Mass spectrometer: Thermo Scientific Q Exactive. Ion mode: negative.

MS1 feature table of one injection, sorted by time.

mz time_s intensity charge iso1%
613.540 163 8.2e5 - -
371.065 163 7.6e5 - -
420.296 163 5.9e5 1 20
454.170 163 5.8e5 - -
213.149 163 5.6e5 - -
515.431 163 4.7e5 - -
361.187 163 4.4e5 - -
501.416 163 4.2e5 1 36
149.060 163 3.9e5 - -
260.083 163 3.2e5 - -
243.196 163 3.0e5 - -
400.306 163 2.8e5 - -
463.116 163 2.4e5 - -
178.014 163 2.3e5 - -
479.110 163 2.3e5 - -
212.137 163 2.1e5 - -
661.540 163 2.0e5 - -
509.168 163 1.9e5 - -
453.176 163 1.8e5 - -
215.092 163 1.8e5 - -
418.017 163 1.7e5 - -
715.608 163 1.7e5 - -
255.160 163 1.5e5 - -
365.162 163 1.3e5 - -
301.165 163 4.6e5 - -
299.026 163 3.5e5 - -
487.400 163 3.4e5 - -
269.118 163 2.5e5 - -
459.332 163 2.3e5 - -
125.097 163 2.2e5 - -
358.304 163 1.9e5 - -
398.190 163 1.9e5 - -
127.113 163 1.9e5 - -
360.981 163 1.7e5 - -
476.276 163 1.6e5 - -
426.321 163 1.4e5 - -
191.107 163 1.3e5 - -
467.242 164 2.4e5 - -
359.047 164 2.1e5 - -
637.541 164 1.7e5 - -
180.033 164 1.2e5 - -
314.975 164 6.0e5 - -
486.227 164 5.6e5 - -
208.043 164 3.0e5 - -
156.963 164 2.8e5 - -
438.294 164 2.7e5 - -
229.958 164 2.1e5 - -
526.247 164 1.5e5 - -
122.037 164 1.5e5 - -
455.175 164 1.4e5 - -
415.306 164 8.7e5 1 28
349.086 164 5.1e5 - -
473.383 164 5.0e5 - -
697.284 164 3.3e5 - -
431.338 164 1.9e5 - -
457.227 164 1.3e5 - -
179.035 165 9.6e5 1 18
329.096 165 8.4e5 2 38
224.027 165 8.4e5 - -
359.165 165 5.8e5 - -
456.168 165 5.8e5 1 34
79.957 165 5.1e5 - -
124.991 165 4.0e5 - -
396.277 165 3.3e5 - -
237.092 165 3.1e5 - -
621.400 165 3.0e5 - -
379.015 165 3.0e5 - -
325.184 165 2.6e5 - -
497.277 165 2.5e5 - -
345.149 165 2.3e5 - -
299.119 165 2.2e5 - -
305.096 165 2.0e5 - -
233.012 165 1.9e5 - -
242.055 165 1.8e5 - -
532.367 165 1.8e5 - -
259.969 165 1.7e5 - -
356.676 165 1.6e5 - -
337.239 165 1.4e5 - -
437.289 165 9.6e5 - -
412.197 165 9.3e5 - -
249.027 165 8.1e5 - -
357.301 165 7.7e5 - -
397.185 165 7.4e5 - -
309.101 165 5.3e5 - -
112.955 165 4.0e5 - -
265.148 165 3.7e5 - -
473.165 165 3.5e5 - -
357.101 165 2.3e5 - -
120.016 165 2.3e5 - -
358.170 165 1.7e5 - -
488.405 165 1.7e5 - -
185.118 165 1.7e5 - -
267.090 165 6.3e5 - -
258.991 165 4.2e5 - -
237.149 165 3.9e5 - -
311.168 165 3.3e5 - -
695.563 165 3.1e5 1 62
171.012 165 2.7e5 - -
481.256 165 2.6e5 - -
410.222 165 2.4e5 - -
